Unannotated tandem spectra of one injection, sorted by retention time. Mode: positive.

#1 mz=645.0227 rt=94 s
289.0675 100
569.0227 72
569.2827 62
387.1286 54
504.9896 51
579.3853 46

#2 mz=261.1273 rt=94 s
232.0840 100
259.1320 69
134.9857 66
192.0684 60
211.0979 50
200.1113 45
208.0931 45
149.0795 37
179.0034 37
192.9640 35
231.0673 35
222.0644 34
225.1176 34
213.0039 29
257.0356 29
254.8442 26

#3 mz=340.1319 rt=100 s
323.1081 100
189.0692 41
229.0689 14
107.0501 13
191.0697 11
190.0784 9
279.0818 9
164.0699 8
222.9382 8
277.1657 8
324.1111 8
338.1466 8
290.0861 8
337.1988 7
340.1331 7
143.0630 7
89.0148 6
130.9996 6
163.0832 6
174.0603 6
292.8210 6
335.0056 6

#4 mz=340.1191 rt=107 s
323.1036 100
189.0682 22
163.0865 22
324.1049 21
229.0643 14
150.9848 14
174.0485 14
122.0660 11
130.0746 11
191.0746 11
121.0695 11
121.9904 10
164.0296 9
277.1058 9
107.0503 9
257.0780 9
120.0424 8
299.2314 8
108.0432 8
158.9565 8
258.0360 8
199.0513 8

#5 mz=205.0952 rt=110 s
188.0699 100
132.0824 22
205.0961 18
146.0594 13
159.0940 12
134.0620 9
170.0554 8
201.0055 8
118.0668 7
119.0600 7
128.9514 7
173.0526 7
147.0648 6
149.1346 6
124.0857 6
146.9930 6
153.9587 5
186.1144 5

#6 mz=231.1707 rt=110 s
231.1717 100
114.0646 53
86.0966 35
132.1002 27
214.0903 7
189.0448 6
114.0430 6
184.0970 6
119.0683 6
205.0590 6
207.0541 5
139.0172 5
212.0326 5
110.0696 5
133.1069 5
196.0909 5
185.1635 5
190.9475 5
196.0563 5
155.1196 5
164.0559 5
189.0195 5

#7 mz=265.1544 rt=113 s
265.1572 100
184.0085 9
231.0228 8
154.9443 8
121.1012 7
134.9422 7
214.1248 7
168.0594 5
165.0857 5
172.0751 5
131.0514 5
233.0165 5
243.0343 5
260.0202 5
247.1362 5
227.9445 5
251.0451 5
214.8812 4
182.0659 4
246.0629 4
258.9947 3

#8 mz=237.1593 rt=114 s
237.1609 100
137.1094 15
166.0848 10
123.0834 10
136.9384 9
174.0536 9
100.0328 9
118.0845 9
129.0538 9
163.9702 9
120.0787 7
89.0414 7
86.0554 6
128.0533 6
121.0591 5
214.9244 5
131.0494 5
191.0901 5
209.0851 5
212.9642 4

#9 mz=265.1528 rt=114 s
265.1528 100
129.0728 10
213.0117 10
231.0118 10
263.0968 9
166.1059 8
110.0730 8
123.0533 8
239.0349 8
89.0592 7
116.0688 6
188.9707 6
205.1332 6
247.0452 6
117.0674 5
246.2309 5
165.0686 4
235.0128 4

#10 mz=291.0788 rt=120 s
291.0797 100
289.0895 93
231.0858 24
207.0573 12
252.0425 9
84.9575 9
247.0867 9
289.1729 9
245.1299 8
275.9255 8
128.0681 8
230.1128 8
165.0526 8
249.0426 7
271.9997 7
205.0036 7
222.0217 7
215.0519 6
130.1675 6
133.0190 6
189.0449 6
273.1328 6

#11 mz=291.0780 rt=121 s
289.0890 100
291.0786 74
265.0989 11
247.0872 8
139.0581 6
222.0174 6
189.0418 6
257.0813 6
221.0687 5
139.9559 5
289.1796 5
222.0639 5
151.0275 4
189.1231 4
81.0321 4
271.1164 4
274.9966 4
288.2679 4
137.0949 4
231.1316 4
254.9289 4
146.0598 4

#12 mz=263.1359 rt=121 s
261.1307 100
263.1372 26
216.0535 5
86.0942 3

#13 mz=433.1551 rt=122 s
433.1526 100
123.0775 45
124.0860 28
110.0711 20
202.1378 16
281.1172 16
275.0988 15
431.0978 15
253.1143 14
356.0185 13
283.1198 13
360.0657 12
122.0732 11
377.0743 11
101.0568 10
111.0757 10
151.0813 10
145.0532 10
160.0437 10
249.1272 10
289.0862 10
255.1031 10

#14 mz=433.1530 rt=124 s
433.1547 100
123.0790 41
124.0853 38
110.0716 31
253.1169 9
282.1205 6
310.1626 5
361.1404 5
247.0517 4
328.1541 4
345.1616 4
412.3566 4
416.0502 4
283.1200 4
122.0718 3
401.1461 3
414.1302 3
125.0938 3
160.0645 3
111.0697 3
314.0686 3
249.1353 3

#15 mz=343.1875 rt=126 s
343.1901 100
179.0276 13
233.0434 12
283.1400 12
175.0246 12
189.0612 12
220.0602 11
242.1510 11
300.9602 10
117.0521 9
181.0383 9
211.1054 9
309.1454 9
313.8802 9
286.1036 8
336.0996 8
102.0875 8
122.0121 8
140.0587 8
280.0971 8
253.1077 8
278.1076 8

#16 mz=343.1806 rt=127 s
263.1501 100
230.0914 93
308.0340 91
159.0772 84
324.1103 75
204.0658 73
186.0261 70
153.0838 66
268.0544 66
313.6646 66
316.8977 66
187.0708 64
325.1830 64
151.0891 57
161.0740 57
239.0180 57
318.0758 57
171.0403 55
214.1217 55
297.1809 55
327.2026 55
207.1086 52

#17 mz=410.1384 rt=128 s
323.1059 100
189.0717 62
366.1439 30
229.0607 21
160.0397 17
349.1036 16
367.1017 16
410.1366 14
295.3096 14
325.1103 14
187.9872 14
350.0902 13
367.1468 13
191.0800 11
273.9464 11
340.1773 10
126.0366 10
249.1164 10
295.1072 10
324.1069 10
174.0786 9
368.1420 9

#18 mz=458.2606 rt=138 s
458.2545 100
86.0593 20
132.0679 13
253.1120 12
281.1093 11
88.0410 11
114.0511 11
174.1106 9
143.0712 8
231.1184 8
171.1057 8
307.0514 8
336.1523 8
133.0602 7
140.9979 7
132.9928 7
158.0781 7
189.0713 7
258.1380 7
360.1446 7
402.0513 7
177.1136 7

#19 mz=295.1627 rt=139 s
295.1644 100
195.1161 44
133.0745 8
136.0777 6
284.0751 6
95.0592 5
261.0975 5
274.0609 5
77.0591 5
160.0453 5
218.9594 5
203.0138 5
223.0993 5
222.0780 5
279.1707 5
278.1404 4
183.0688 4
208.1172 4
250.1188 4
152.0756 4
233.0511 4
151.0711 4

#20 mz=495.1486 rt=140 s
495.1480 100
375.1954 11
146.0485 4
287.1491 4
122.0792 4
493.1331 4
467.5314 3
310.1501 3
175.1244 3
275.0641 3
324.1106 3
478.1300 3
479.8888 3
89.0571 3
269.1456 3
475.1081 3
237.1093 3
449.1719 3
151.0331 2
271.1485 2
103.0501 2
487.1786 2

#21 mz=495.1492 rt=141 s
495.1479 100
375.2009 6
217.0627 4
333.8851 4
406.1115 4
281.1071 3
87.0476 3
193.0509 3
158.1105 3
324.1047 3
376.2094 3
493.1493 3
235.0831 3
434.3788 3
478.2135 3
86.0953 3
139.0478 3
173.0470 3
195.0583 3
133.0958 2
166.0156 2
265.0930 2

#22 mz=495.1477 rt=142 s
495.1479 100
375.1989 12
493.2290 8
158.1216 3
265.1003 3
493.1713 3
140.0654 3
180.0994 2
253.0325 2
158.0833 2
337.1217 2
251.0390 2
470.1092 2
454.1575 2
199.0930 2
256.8261 2
345.0772 2
230.0416 2
234.0848 2
160.0322 2
169.9922 2
326.1763 2

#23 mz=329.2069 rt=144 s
133.0852 100
327.2008 98
89.0592 95
177.1117 40
134.0886 10
239.1485 8
221.1377 7
283.1733 6
329.2065 6
90.0627 5
178.1165 5
107.0699 4
195.1228 4

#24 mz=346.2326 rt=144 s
327.2010 100
89.0592 43
133.0853 42
328.2047 30
177.1113 20
344.2263 6
134.0889 6
239.1487 5
329.2078 5
221.1387 4
283.1735 4
183.0772 4

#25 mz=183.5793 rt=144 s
161.0653 100
126.0440 24
139.0484 23
163.0258 17
148.0579 14
181.0367 13
147.0508 9
118.9997 8
159.9653 7
145.0179 5
113.9618 4
160.8964 4
146.0195 4
90.9778 3
134.0082 3
145.8579 3
97.0732 3
100.9907 3
131.9759 3
120.0738 3
133.0161 3
160.9127 3

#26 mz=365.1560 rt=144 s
363.1620 100
365.1584 57
305.1564 8

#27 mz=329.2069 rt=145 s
133.0855 100
327.2012 93
89.0592 89
177.1118 40
134.0885 9
283.1749 8
221.1369 8
239.1485 6
90.0630 6
178.1149 5
329.2082 4
107.0699 3

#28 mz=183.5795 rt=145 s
161.0648 100
126.0430 17
139.0512 16
163.0275 13
148.0561 8
181.0391 8
159.9677 6
117.0350 5
142.9989 4
135.0484 4
145.0170 4
124.9926 4
162.0692 4
141.9604 3
174.0760 3

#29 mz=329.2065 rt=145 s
133.0856 100
89.0593 96
327.2007 94
177.1115 41
239.1494 10
134.0886 10
221.1386 8
283.1739 6
90.0627 5
329.2053 5
178.1152 4
107.0692 3
87.0432 3

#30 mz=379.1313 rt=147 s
377.1416 100
379.1322 74
319.1347 18
277.0966 5
163.0296 4
221.0687 4
177.0488 3
321.1112 3

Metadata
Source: Homo sapiens
MS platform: maXis
Study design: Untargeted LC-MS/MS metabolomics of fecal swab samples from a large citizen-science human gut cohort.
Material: feces
Clinical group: unhealthy (not otherwise specified)
Extract: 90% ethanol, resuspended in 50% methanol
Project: AmericanGut3K dataset
